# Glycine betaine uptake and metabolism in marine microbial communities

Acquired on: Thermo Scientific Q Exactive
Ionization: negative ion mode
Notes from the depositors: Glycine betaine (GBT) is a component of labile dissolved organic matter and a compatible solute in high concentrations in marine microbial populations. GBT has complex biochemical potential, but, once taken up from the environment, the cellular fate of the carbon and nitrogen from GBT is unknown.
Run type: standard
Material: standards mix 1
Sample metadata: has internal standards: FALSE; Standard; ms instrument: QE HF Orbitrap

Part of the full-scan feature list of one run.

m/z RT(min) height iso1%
133.0591 15.17 1.3e5 -
171.0669 15.18 4.5e5 -
198.0781 15.18 2.1e5 -
192.9719 15.18 1.9e5 -
63.9995 15.18 1.8e5 -
216.0889 15.18 1.8e5 -
230.9672 15.18 1.2e5 -
61.0274 15.20 3.0e5 -
61.0044 15.20 2.1e5 -
146.0351 15.20 1.4e5 -
186.9330 15.20 1.1e5 -
121.0509 15.21 5.0e5 -
172.0622 15.21 1.8e5 -
160.0509 15.21 1.5e5 -
191.0934 15.21 1.1e5 -
148.0508 15.23 7.7e5 -
163.0618 15.23 7.6e5 -
131.0354 15.23 7.5e5 -
68.0130 15.23 7.2e5 -
122.0349 15.23 7.1e5 -
134.0351 15.23 6.9e5 -
92.0243 15.23 6.6e5 -
120.0557 15.23 6.4e5 -
105.0447 15.23 6.0e5 -
81.0446 15.23 5.7e5 -
130.0401 15.23 5.0e5 -
133.0510 15.23 4.7e5 -
107.0240 15.23 4.6e5 -
82.0399 15.23 4.0e5 -
95.0239 15.23 3.8e5 -
186.0780 15.23 3.6e5 -
90.0086 15.23 3.5e5 -
162.0666 15.23 3.3e5 -
147.0668 15.23 3.0e5 -
110.0349 15.23 2.9e5 -
61.0041 15.23 2.7e5 -
201.0777 15.23 2.4e5 -
99.0188 15.23 2.3e5 -
103.0025 15.24 1.6e5 -
61.0267 15.26 2.9e5 -
152.9827 15.29 1.3e5 -
256.2364 15.30 2.3e5 -
213.0730 15.30 1.6e5 -
129.0183 15.32 3.4e5 -
73.0283 15.32 3.4e5 -
112.9982 15.32 1.7e5 -
60.7634 15.32 1.6e5 -
114.9352 15.34 2.8e5 -
238.9487 15.34 1.6e5 -
80.0106 15.34 1.4e5 -
191.9752 15.37 1.9e5 -
198.9557 15.37 1.1e5 -
148.0507 15.40 4.9e5 -
137.0347 15.40 1.7e5 -
186.9329 15.40 1.4e5 -
210.0593 15.40 1.1e5 -
65.0133 15.41 6.6e5 -
163.0618 15.41 5.7e5 -
131.0353 15.41 5.3e5 -
123.0554 15.41 3.5e5 -
138.0664 15.41 2.2e5 -
114.9350 15.43 2.5e5 -
199.1700 15.43 1.1e5 -
130.0401 15.44 6.0e5 -
105.0447 15.44 5.6e5 -
68.0130 15.44 5.5e5 -
136.0507 15.44 5.3e5 -
157.0512 15.44 5.1e5 -
122.0350 15.44 5.0e5 -
171.0669 15.44 4.3e5 -
175.0619 15.44 3.9e5 -
159.0669 15.44 3.9e5 -
111.0553 15.44 3.7e5 -
189.0777 15.44 3.2e5 -
124.0506 15.44 3.0e5 -
149.0460 15.44 2.7e5 -
187.0620 15.44 2.4e5 -
146.0351 15.44 1.9e5 -
116.0244 15.44 1.8e5 -
177.0777 15.44 1.6e5 -
201.0779 15.44 1.5e5 -
202.0732 15.44 1.5e5 -
133.0398 15.44 1.2e5 -
171.1384 15.46 1.1e5 -
147.0667 15.47 3.1e5 -
144.0559 15.47 2.7e5 -
90.0086 15.47 2.3e5 -
121.0397 15.47 1.9e5 -
160.0509 15.47 1.8e5 -
216.0889 15.47 1.4e5 -
87.0189 15.47 1.1e5 -
208.9496 15.47 8.7e4 -
206.9522 15.50 3.4e5 -
80.0106 15.50 1.7e5 -
72.0079 15.52 1.2e5 -
228.0888 15.52 1.0e5 -
214.0804 15.52 9.8e4 -
61.0359 15.54 2.6e5 -
61.0037 15.55 7.0e5 -
60.9796 15.55 6.5e5 -
